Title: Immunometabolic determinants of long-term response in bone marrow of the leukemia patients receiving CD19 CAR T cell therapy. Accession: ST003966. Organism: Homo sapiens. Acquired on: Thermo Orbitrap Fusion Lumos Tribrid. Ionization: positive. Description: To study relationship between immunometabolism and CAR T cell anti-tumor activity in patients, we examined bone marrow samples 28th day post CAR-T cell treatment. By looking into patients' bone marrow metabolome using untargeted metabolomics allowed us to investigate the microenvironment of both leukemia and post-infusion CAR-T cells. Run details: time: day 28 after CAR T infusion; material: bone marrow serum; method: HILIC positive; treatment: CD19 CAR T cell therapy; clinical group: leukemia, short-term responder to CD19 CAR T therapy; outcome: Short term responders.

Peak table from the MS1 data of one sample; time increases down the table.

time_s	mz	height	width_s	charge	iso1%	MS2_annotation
2	124.087	5.0e6	2	-	-	C6H10N3+
2	269.099	1.2e7	3	1	16
3	226.180	2.4e6	12	1	13
3	285.094	2.2e6	9	1	19
3	228.196	2.1e6	15	-	-
3	294.134	2.0e6	49	1	18	C15H20NO5+
10	124.087	5.5e6	2	1	6	C6H10N3+
11	83.060	2.2e6	5	-	-
15	125.107	2.8e6	25	-	-	C7H13N2+
21	532.251	2.0e6	61	-	-
23	264.160	6.4e7	54	1	16	C15H22NO3+
24	210.993	4.6e6	48	-	-
24	278.139	2.8e6	56	-	-	C15H20NO4+
29	252.020	8.9e6	48	-	-
33	125.107	3.0e6	7	-	-	C7H13N2+
35	125.107	2.8e6	2	-	-	C7H13N2+
38	125.107	2.9e6	5	1	8	C7H13N2+
41	229.004	2.0e6	48	-	-
41	83.060	1.9e6	24	-	-
43	335.011	1.9e6	3	-	-
45	122.096	5.3e6	51	-	-	C8H12N+
45	125.107	3.0e6	12	-	-	C7H13N2+
47	382.989	2.7e6	3	1	17
49	273.076	2.9e6	2	1	15
50	475.297	5.1e6	3	1	28
50	257.081	4.0e6	2	1	15	Dihydrodaidzein, C15H12O4 [M+H]+
50	355.048	2.6e6	2	1	17	C15H15O8S+
50	354.101	2.5e6	2	1	14	C16H20NO6S+
50	492.323	1.9e6	2	1	26
51	223.075	1.1e7	3	1	7
51	206.048	9.0e6	3	1	7
51	428.115	3.7e6	2	1	15
51	411.089	2.7e6	3	1	16
53	515.358	7.1e6	3	1	34	Butyryl trihexyl citrate, C28H50O8 [M+H]+
53	663.453	6.6e6	2	1	45
53	702.213	2.0e6	2	1	61
53	628.194	6.3e6	2	1	53
53	489.313	2.9e6	2	1	30
54	371.101	6.7e7	2	1	31
54	355.070	3.1e7	2	1	29
